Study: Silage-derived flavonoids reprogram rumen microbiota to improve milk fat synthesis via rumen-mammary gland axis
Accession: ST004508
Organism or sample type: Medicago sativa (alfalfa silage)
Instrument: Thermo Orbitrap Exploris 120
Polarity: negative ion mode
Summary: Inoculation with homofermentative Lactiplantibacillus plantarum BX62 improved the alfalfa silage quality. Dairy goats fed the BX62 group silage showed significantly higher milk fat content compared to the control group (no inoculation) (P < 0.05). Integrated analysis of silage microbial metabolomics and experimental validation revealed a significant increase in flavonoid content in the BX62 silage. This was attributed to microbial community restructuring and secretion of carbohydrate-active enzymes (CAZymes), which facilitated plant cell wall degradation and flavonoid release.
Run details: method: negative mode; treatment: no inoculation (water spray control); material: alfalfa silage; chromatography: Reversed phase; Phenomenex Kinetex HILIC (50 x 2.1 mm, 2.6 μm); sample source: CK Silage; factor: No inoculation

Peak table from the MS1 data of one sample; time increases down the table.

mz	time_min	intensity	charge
459.0373	3.59	1.0e6	-
817.3782	3.59	1.0e6	-
251.1279	3.59	9.9e5	-
265.1437	3.59	9.4e5	-
389.0492	3.59	9.3e5	-
398.2531	3.60	3.8e6	-
284.1492	3.60	3.2e6	-
811.4467	3.60	3.2e6	1
357.1903	3.60	2.8e6	-
493.1139	3.60	1.7e6	-
1059.4981	3.60	1.6e6	2
579.2525	3.60	1.6e6	2
445.2427	3.60	1.2e6	-
645.2896	3.60	1.2e6	-
755.2123	3.60	1.1e6	-
603.2759	3.60	1.1e6	-
289.1644	3.60	1.0e6	-
503.2845	3.60	1.0e6	-
753.3665	3.60	9.5e5	-
300.1802	3.60	5.1e6	1
1081.4973	3.60	4.4e6	1
1015.5083	3.60	4.3e6	1
623.1960	3.60	3.8e6	1
356.1695	3.60	2.5e6	-
839.4408	3.60	1.9e6	1
625.2629	3.60	1.8e6	1
281.1381	3.60	1.6e6	-
575.1290	3.60	1.4e6	-
375.2739	3.60	1.3e6	-
417.2483	3.60	1.3e6	-
135.0445	3.60	1.0e6	-
606.2480	3.61	4.0e6	2
486.7468	3.61	3.4e6	2
359.2423	3.61	2.2e6	-
340.2114	3.61	1.9e6	-
297.0394	3.61	1.8e6	-
364.9956	3.61	1.6e6	-
819.2472	3.61	1.2e6	-
942.9618	3.61	1.1e6	-
179.1070	3.61	9.7e5	-
